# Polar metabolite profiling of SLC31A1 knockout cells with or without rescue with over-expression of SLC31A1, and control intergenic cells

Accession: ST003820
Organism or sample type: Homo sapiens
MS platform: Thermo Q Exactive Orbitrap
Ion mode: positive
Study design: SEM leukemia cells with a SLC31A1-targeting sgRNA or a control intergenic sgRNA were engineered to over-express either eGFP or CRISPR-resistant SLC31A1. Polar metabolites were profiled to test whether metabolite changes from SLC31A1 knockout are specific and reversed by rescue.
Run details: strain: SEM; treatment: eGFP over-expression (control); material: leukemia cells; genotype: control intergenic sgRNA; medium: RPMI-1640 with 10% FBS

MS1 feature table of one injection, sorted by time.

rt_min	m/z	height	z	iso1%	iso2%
6.81	205.104	1.1e6	-	-	-
6.81	456.917	2.6e5	-	-	-
6.81	174.039	1.9e5	-	-	-
6.84	152.057	8.4e5	-	-	-
6.84	145.072	7.7e5	-	-	-
6.84	133.072	5.3e5	-	-	-
6.84	166.123	3.1e5	-	-	-
6.84	128.953	2.7e5	-	-	-
6.84	431.385	2.3e5	-	-	-
6.86	165.051	1.8e6	1	5	15
6.86	440.943	1.2e6	-	-	-
6.86	199.001	5.7e5	-	-	-
6.86	177.088	3.9e5	-	-	-
6.86	229.155	3.8e5	-	-	-
6.86	206.077	3.6e5	-	-	-
6.86	101.107	2.2e5	-	-	-
6.89	257.097	6.6e5	-	-	-
6.89	168.077	4.9e5	-	-	-
6.89	335.106	4.4e5	-	-	-
6.89	601.335	4.1e5	1	41	-
6.89	132.095	3.7e5	-	-	-
6.89	181.028	2.7e5	-	-	-
6.89	286.661	2.0e5	-	-	-
6.89	217.104	1.9e5	-	-	-
6.89	250.178	1.8e5	-	-	-
6.89	82.053	1.6e5	-	-	-
6.92	198.087	8.4e5	-	-	-
6.92	129.139	6.4e5	-	-	-
6.92	166.072	3.0e5	-	-	-
6.94	219.097	1.9e6	-	-	-
6.94	261.121	6.5e5	-	-	-
6.94	147.168	2.9e5	-	-	-
6.94	186.087	2.5e5	-	-	-
6.94	257.053	2.5e5	-	-	-
6.94	200.997	2.3e5	-	-	-
6.97	164.092	1.7e6	1	7	-
6.97	161.092	1.4e6	-	-	-
6.97	458.125	1.1e6	-	-	-
6.97	203.103	1.1e6	1	18	-
6.97	413.142	3.7e5	-	-	-
6.97	207.047	2.7e5	-	-	-
6.97	172.108	2.6e5	-	-	-
6.97	194.103	2.5e5	-	-	-
6.97	166.051	2.2e5	-	-	-
6.97	383.151	1.6e5	-	-	-
7.00	130.086	2.1e6	1	7	-
7.00	371.193	1.4e6	-	-	-
7.00	410.969	1.1e6	1	15	-
7.00	253.129	1.0e6	-	-	-
7.00	144.065	8.9e5	-	-	-
7.00	653.104	8.2e5	1	30	-
7.00	230.113	7.7e5	-	-	-
7.00	227.102	5.3e5	-	-	-
7.00	806.942	5.1e5	1	31	-
7.00	250.051	5.0e5	-	-	-
7.00	227.043	5.0e5	-	-	-
7.00	374.024	4.1e5	-	-	-
7.00	267.109	3.9e5	-	-	-
7.00	327.166	3.9e5	-	-	-
7.00	367.198	3.7e5	-	-	-
7.00	268.090	3.5e5	-	-	-
7.00	160.097	3.3e5	-	-	-
7.00	370.016	2.9e5	-	-	-
7.00	280.139	2.8e5	-	-	-
7.00	433.139	2.7e5	-	-	-
7.00	233.113	2.6e5	-	-	-
7.00	426.943	2.6e5	-	-	-
7.00	201.160	2.3e5	-	-	-
7.00	244.129	2.2e5	-	-	-
7.00	128.071	2.2e5	-	-	-
7.00	243.097	2.2e5	-	-	-
7.00	181.061	2.0e5	-	-	-
7.00	245.150	1.9e5	-	-	-
7.00	201.123	1.8e5	-	-	-
7.00	271.092	1.6e5	-	-	-
7.00	184.144	1.6e5	-	-	-
7.00	246.108	1.4e5	-	-	-
7.02	187.071	1.9e6	-	-	-
7.02	227.064	1.8e6	-	-	-
7.02	559.999	1.7e6	1	25	39
7.02	113.035	1.6e6	-	-	-
7.02	228.098	1.4e6	-	-	-
7.02	776.968	1.1e6	1	31	-
7.02	148.050	1.1e6	-	-	-
7.02	172.060	1.0e6	-	-	-
7.02	154.050	1.0e6	-	-	-
7.02	280.090	1.0e6	-	-	-
7.02	201.087	9.8e5	-	-	-
7.02	165.027	8.5e5	-	-	-
7.02	245.993	8.4e5	-	-	-
7.02	215.066	7.6e5	-	-	-
7.02	205.082	7.6e5	-	-	-
7.02	388.987	7.5e5	-	-	-
7.02	192.087	7.1e5	-	-	-
7.02	258.108	6.9e5	-	-	-
7.02	119.016	6.7e5	-	-	-
7.02	176.038	6.6e5	-	-	-
7.02	208.064	6.1e5	-	-	-
7.02	129.102	5.9e5	-	-	-
7.02	341.182	5.8e5	-	-	-
7.02	213.087	5.5e5	-	-	-
7.02	169.061	5.0e5	-	-	-
7.02	254.073	4.9e5	-	-	-
7.02	488.006	4.8e5	-	-	-
7.02	209.067	4.3e5	-	-	-
7.02	142.134	4.2e5	-	-	-
7.02	492.961	4.0e5	-	-	-
7.02	183.076	3.9e5	-	-	-
7.02	367.005	3.9e5	-	-	-
7.02	84.044	3.7e5	-	-	-
7.02	186.076	3.7e5	-	-	-
7.02	188.055	3.5e5	-	-	-
7.02	153.066	3.4e5	-	-	-
7.02	293.023	3.2e5	-	-	-
7.02	202.071	3.1e5	-	-	-
7.02	162.112	3.1e5	-	-	-
7.02	147.076	2.8e5	-	-	-
7.02	226.071	2.5e5	-	-	-
7.02	180.077	2.5e5	-	-	-
7.02	430.001	2.4e5	-	-	-
7.02	222.097	2.4e5	-	-	-
7.02	149.071	2.4e5	-	-	-
7.02	158.027	2.3e5	-	-	-
7.02	136.043	2.2e5	-	-	-
7.02	126.055	2.1e5	-	-	-
7.02	170.082	2.1e5	-	-	-
7.02	74.024	2.0e5	-	-	-
7.02	312.120	1.9e5	-	-	-
7.02	135.055	1.9e5	-	-	-
7.02	244.081	1.8e5	-	-	-
7.02	212.103	1.8e5	-	-	-
7.02	220.082	1.7e5	-	-	-
7.02	216.087	1.7e5	-	-	-
7.02	175.071	1.7e5	-	-	-
7.02	179.043	1.6e5	-	-	-
7.02	259.093	1.6e5	-	-	-
7.02	308.186	1.5e5	-	-	-
7.02	230.066	1.5e5	-	-	-
7.02	107.060	1.5e5	-	-	-
7.02	170.045	1.5e5	-	-	-
7.02	232.082	1.5e5	-	-	-
7.02	196.060	1.3e5	-	-	-
7.02	260.076	1.3e5	-	-	-
7.05	194.048	1.9e6	1	7	-
7.05	217.118	1.2e6	-	-	-
7.05	231.097	1.1e6	-	-	-
7.05	162.076	9.3e5	-	-	-
7.05	185.056	7.2e5	-	-	-
7.05	198.055	6.9e5	-	-	-
7.05	121.040	6.6e5	-	-	-
7.05	245.077	4.6e5	-	-	-
7.05	288.203	4.6e5	-	-	-
7.05	148.060	3.5e5	-	-	-
7.05	284.160	3.3e5	-	-	-
7.05	174.076	3.2e5	-	-	-
7.05	156.065	2.8e5	-	-	-
7.05	144.102	2.7e5	-	-	-
7.05	160.060	2.3e5	-	-	-
7.05	144.042	2.2e5	-	-	-
7.05	357.177	1.7e5	-	-	-
7.05	295.129	1.6e5	-	-	-
7.05	214.119	1.6e5	-	-	-
7.05	79.029	1.5e5	-	-	-
7.05	310.201	1.4e5	-	-	-
7.08	118.081	3.0e5	-	-	-
7.08	146.027	2.9e5	-	-	-
7.08	260.197	2.8e5	-	-	-
7.08	146.081	2.2e5	-	-	-
7.08	120.102	1.8e5	-	-	-
7.08	284.033	1.5e5	-	-	-
7.08	214.071	1.4e5	-	-	-
7.08	119.082	1.4e5	-	-	-
7.10	158.045	5.0e5	-	-	-
7.10	171.090	3.8e5	-	-	-
7.10	284.197	3.3e5	-	-	-
7.10	257.186	2.9e5	-	-	-
7.10	109.076	2.5e5	-	-	-
7.10	118.050	1.6e5	-	-	-
7.10	115.095	1.4e5	-	-	-
7.10	136.039	1.3e5	-	-	-
7.13	182.048	1.2e6	-	-	-
7.13	128.082	4.8e5	-	-	-
7.13	261.108	4.5e5	-	-	-
7.13	134.081	3.8e5	-	-	-
7.13	356.218	3.7e5	-	-	-
7.13	332.134	2.2e5	-	-	-
7.13	170.100	2.1e5	-	-	-
7.13	404.034	2.0e5	-	-	-
7.13	118.092	1.9e5	-	-	-
7.13	362.232	1.8e5	-	-	-
7.16	187.108	2.0e6	1	13	-
7.16	123.097	1.4e6	-	-	-
7.16	282.083	4.5e5	-	-	-
7.16	165.127	4.0e5	-	-	-
7.16	128.107	3.2e5	-	-	-
7.16	178.108	3.2e5	-	-	-
7.16	76.088	2.5e5	-	-	-
7.16	119.083	2.1e5	-	-	-
7.16	152.107	1.3e5	-	-	-
7.18	159.113	4.7e5	-	-	-
